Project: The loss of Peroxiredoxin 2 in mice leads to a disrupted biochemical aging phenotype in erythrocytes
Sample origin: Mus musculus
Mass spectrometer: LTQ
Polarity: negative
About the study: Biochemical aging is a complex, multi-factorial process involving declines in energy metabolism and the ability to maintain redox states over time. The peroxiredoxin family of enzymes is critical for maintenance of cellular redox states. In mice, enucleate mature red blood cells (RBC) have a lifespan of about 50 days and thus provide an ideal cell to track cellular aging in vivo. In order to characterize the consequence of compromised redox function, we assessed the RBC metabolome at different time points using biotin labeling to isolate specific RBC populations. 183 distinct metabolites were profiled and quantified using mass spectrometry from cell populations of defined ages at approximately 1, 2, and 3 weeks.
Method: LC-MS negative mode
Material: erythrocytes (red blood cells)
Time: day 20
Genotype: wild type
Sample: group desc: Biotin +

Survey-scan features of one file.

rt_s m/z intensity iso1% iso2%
260 420.4 1.3e3 - -
260 556.2 1.3e3 - -
260 461.9 1.2e3 - -
260 394.6 1.2e3 - -
260 612.8 1.2e3 - -
260 374.6 1.1e3 - -
260 417.3 3.4e3 - -
260 328.8 2.2e3 - -
260 398.8 1.6e3 - -
260 301.0 1.6e3 - -
260 438.0 1.5e3 - -
260 384.5 1.3e3 - -
260 426.0 1.0e3 - -
260 522.8 1.0e3 - -
260 323.2 1.0e3 - -
261 416.3 4.7e3 - -
261 478.5 1.9e3 - -
261 324.4 1.5e3 - -
261 442.7 1.5e3 - -
261 436.6 1.4e3 - -
261 303.9 1.2e3 - -
261 405.2 1.1e3 - -
261 250.3 4.2e3 - -
261 440.0 2.0e3 - -
261 314.3 1.7e3 - -
261 492.8 1.2e3 - -
261 413.8 1.2e3 - -
261 471.5 1.1e3 - -
261 659.1 9.4e2 35 -
261 669.7 9.2e2 - -
261 382.8 9.1e2 - -
262 429.7 1.4e3 - -
262 455.6 1.3e3 - -
262 315.1 1.8e3 - -
262 618.6 1.8e3 48 -
262 206.2 1.7e3 - -
262 363.2 1.2e3 - -
262 470.5 1.0e3 - -
262 520.4 1.0e3 - -
262 248.1 2.8e3 - -
262 325.4 1.4e3 - -
262 262.3 1.3e3 - -
262 395.6 1.2e3 - -
262 437.6 1.0e3 - -
263 534.3 2.5e3 - -
263 446.9 1.5e3 - -
263 427.6 1.4e3 - -
263 272.2 1.1e3 - -
263 662.1 1.1e3 - -
263 228.3 4.5e3 - -
263 364.2 2.3e3 - -
263 396.6 2.1e3 - -
263 259.1 1.5e3 - -
263 399.5 1.5e3 - -
263 545.9 1.4e3 - -
263 443.4 1.2e3 - -
263 449.6 1.1e3 - -
263 296.3 1.1e3 - -
263 542.9 1.0e3 - -
263 340.5 9.3e2 - -
264 327.5 1.7e3 - -
264 410.6 1.4e3 - -
264 409.4 1.3e3 - -
264 508.4 1.0e3 - -
264 242.3 2.3e3 - -
264 372.7 2.2e3 - -
264 352.7 1.3e3 - -
264 623.4 1.2e3 - -
264 476.6 1.1e3 - -
264 573.4 9.9e2 - -
264 444.9 9.4e2 - -
264 369.1 9.1e2 - -
265 374.8 2.9e3 - -
265 338.9 1.6e3 - -
265 156.2 1.5e3 - -
265 446.5 1.4e3 - -
265 377.7 1.1e3 - -
265 466.1 1.1e3 - -
265 392.0 9.6e2 - -
265 421.6 9.1e2 - -
265 311.1 2.1e3 - -
265 226.4 1.9e3 - -
265 443.9 1.1e3 - -
265 490.8 1.1e3 - -
265 222.0 1.1e3 - -
265 430.8 1.0e3 - -
265 624.3 1.0e3 - -
265 482.0 9.6e2 - -
265 438.6 9.5e2 - -
266 206.2 5.6e3 - -
266 332.5 1.8e3 - -
266 441.6 1.6e3 - -
266 456.8 1.3e3 - -
266 469.5 9.9e2 - -
266 524.6 2.3e3 36 -
266 363.2 1.5e3 - -
266 408.6 1.3e3 - -
266 376.0 1.2e3 - -
266 419.4 1.1e3 - -
266 488.4 1.0e3 - -
266 481.1 1.0e3 - -
266 507.1 1.0e3 - -
266 355.0 9.1e2 - -
267 396.0 1.5e3 - -
267 384.5 1.4e3 - -
267 432.4 1.3e3 - -
267 412.7 1.1e3 - -
267 402.0 1.1e3 - -
267 451.1 8.9e2 - -
267 257.2 3.8e3 - -
267 348.2 3.2e3 35 -
267 417.5 2.2e3 - -
267 370.7 2.0e3 - -
267 433.6 1.7e3 - -
267 483.1 1.4e3 - -
267 347.3 1.3e3 - -
267 367.6 1.3e3 - -
267 289.0 1.2e3 - -
267 413.2 1.2e3 - -
267 452.7 1.1e3 - -
267 350.2 1.0e3 - -
267 361.6 1.5e3 - -
267 258.2 1.2e3 - -
267 397.5 1.1e3 - -
267 484.0 1.1e3 - -
267 462.1 9.0e2 - -
268 372.4 1.9e3 - -
268 262.2 1.7e3 - -
268 431.2 1.1e3 - -
268 362.0 1.1e3 - -
268 337.0 9.5e2 - -
268 423.4 8.9e2 - -
268 239.1 4.6e3 - -
268 418.2 4.1e3 - -
268 193.2 1.7e3 - -
268 472.1 1.7e3 - -
268 367.2 1.6e3 - -
268 404.8 1.1e3 - -
268 534.9 9.8e2 - -
268 335.7 9.3e2 - -
268 506.2 9.0e2 - -
269 285.3 2.2e3 - -
269 495.1 1.5e3 - -
269 393.9 1.4e3 - -
269 322.5 1.1e3 - -
269 455.0 9.4e2 - -
269 267.1 2.2e3 - -
269 345.5 1.8e3 - -
269 376.6 1.7e3 - -
269 463.0 1.6e3 - -
269 280.3 1.3e3 - -
269 501.8 1.3e3 - -
269 528.2 1.3e3 - -
269 238.2 1.2e3 - -
269 478.7 1.1e3 - -
269 496.4 1.1e3 - -
270 265.2 1.6e3 - -
270 500.5 1.6e3 - -
270 439.5 1.5e3 - -
270 480.4 1.2e3 - -
270 358.0 1.1e3 - -
270 286.7 2.5e3 - -
270 302.3 1.4e3 - -
270 359.2 1.2e3 - -
270 287.6 1.1e3 - -
270 441.8 1.0e3 - -
270 447.8 1.0e3 - -
271 356.7 5.2e3 35 21
271 407.7 2.5e3 - -
271 286.9 2.0e3 - -
271 462.5 1.7e3 - -
271 326.4 1.6e3 - -
271 546.0 1.4e3 - -
271 382.5 1.2e3 - -
271 313.8 1.1e3 - -
271 342.8 1.1e3 - -
271 393.5 1.1e3 - -
271 536.3 9.5e2 - -
271 404.5 9.2e2 - -
271 373.5 1.8e3 - -
271 416.6 1.6e3 - -
271 465.7 1.2e3 - -
272 371.4 1.9e3 - -
272 156.2 1.6e3 - -
272 429.0 1.4e3 - -
272 246.5 1.3e3 - -
272 521.6 1.1e3 - -
272 598.5 1.0e3 - -
272 490.8 1.0e3 - -
272 534.4 9.3e2 - -
272 444.5 9.2e2 - -
272 473.0 9.0e2 - -
272 427.1 9.0e2 - -
272 293.3 1.7e3 - -
272 523.1 1.3e3 - -
272 455.9 1.2e3 - -
272 385.5 1.1e3 - -
272 406.9 1.1e3 - -
272 535.7 1.1e3 - -
272 339.2 1.1e3 - -
